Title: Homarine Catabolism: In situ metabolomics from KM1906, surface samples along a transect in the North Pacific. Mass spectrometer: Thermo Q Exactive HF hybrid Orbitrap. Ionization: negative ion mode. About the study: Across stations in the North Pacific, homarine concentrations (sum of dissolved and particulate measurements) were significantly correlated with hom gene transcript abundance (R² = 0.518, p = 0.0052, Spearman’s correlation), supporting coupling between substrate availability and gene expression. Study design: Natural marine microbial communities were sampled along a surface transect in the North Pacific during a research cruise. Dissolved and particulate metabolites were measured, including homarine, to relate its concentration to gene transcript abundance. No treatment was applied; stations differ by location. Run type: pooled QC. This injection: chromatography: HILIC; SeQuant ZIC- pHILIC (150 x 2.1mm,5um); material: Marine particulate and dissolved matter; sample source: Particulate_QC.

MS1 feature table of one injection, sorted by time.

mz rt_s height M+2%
118.926 938 9.1e4 -
61.027 938 5.5e4 -
91.980 939 4.7e4 -
135.035 940 6.3e4 -
71.013 940 6.2e4 -
121.040 940 4.2e4 -
192.911 941 2.0e5 -
212.017 943 1.2e5 -
311.169 943 5.5e4 -
174.974 944 5.1e4 -
234.923 945 6.0e4 -
151.039 946 6.8e4 -
91.029 946 4.0e5 -
120.056 946 2.6e5 -
130.040 946 2.3e5 -
134.035 946 1.9e5 -
186.078 946 1.2e5 -
147.067 946 1.1e5 -
189.078 946 8.6e4 -
173.046 946 6.5e4 -
177.078 946 6.4e4 -
114.933 947 1.4e5 -
115.075 948 2.7e5 -
162.067 949 7.4e4 -
99.925 950 1.1e5 -
274.881 950 5.4e4 -
68.013 951 2.4e5 -
92.024 951 2.0e5 -
136.051 951 1.8e5 -
110.035 951 1.6e5 -
150.066 951 1.5e5 -
107.024 951 1.5e5 -
123.055 951 1.5e5 -
82.040 951 1.4e5 -
163.062 951 1.4e5 -
122.035 951 1.3e5 -
111.019 951 8.7e4 -
125.035 951 8.1e4 -
114.019 951 6.7e4 -
99.019 951 5.6e4 -
142.962 951 5.6e4 -
96.056 951 5.2e4 -
173.083 951 5.1e4 -
145.051 952 2.5e5 -
65.013 952 2.2e5 -
148.051 952 1.9e5 -
133.051 952 1.4e5 -
66.009 952 1.0e5 -
137.035 952 5.4e4 -
61.027 952 4.3e4 -
74.024 953 9.7e4 -
138.066 953 9.7e4 -
111.055 953 7.3e4 -
206.163 953 7.2e4 -
283.630 953 6.4e4 -
63.961 954 4.7e4 -
193.973 956 5.0e4 -
131.035 956 1.7e5 -
96.909 956 5.1e4 -
142.962 956 4.2e4 -
143.071 956 4.2e4 -
121.040 957 7.7e4 -
192.951 957 5.0e4 -
237.124 958 6.6e4 -
174.974 958 4.9e4 -
227.015 959 8.8e4 -
134.985 959 4.6e4 -
84.008 960 8.9e4 -
112.998 960 6.9e4 -
93.008 961 8.9e4 -
253.922 961 6.2e4 -
103.039 961 4.4e4 -
157.051 962 1.3e5 -
80.011 962 6.3e4 -
87.008 963 6.1e4 -
214.081 964 3.7e5 -
107.024 964 7.5e4 -
61.001 965 1.8e5 -
117.018 965 7.1e4 -
215.082 965 6.5e4 -
157.997 965 4.5e4 -
88.003 966 4.4e4 -
135.960 966 8.6e4 -
227.011 967 1.1e5 -
61.037 967 4.9e4 -
63.961 970 6.1e4 -
164.939 970 5.1e4 -
212.235 971 2.3e5 -
122.035 971 1.0e5 -
107.024 971 8.9e4 -
95.028 971 5.2e4 -
91.021 972 2.6e5 -
141.000 972 2.3e5 -
92.049 972 2.1e5 -
219.175 972 9.0e4 -
61.018 973 3.4e5 -
211.912 973 3.3e5 -
212.241 973 1.5e5 -
94.931 973 6.4e4 -
93.018 973 5.7e4 -
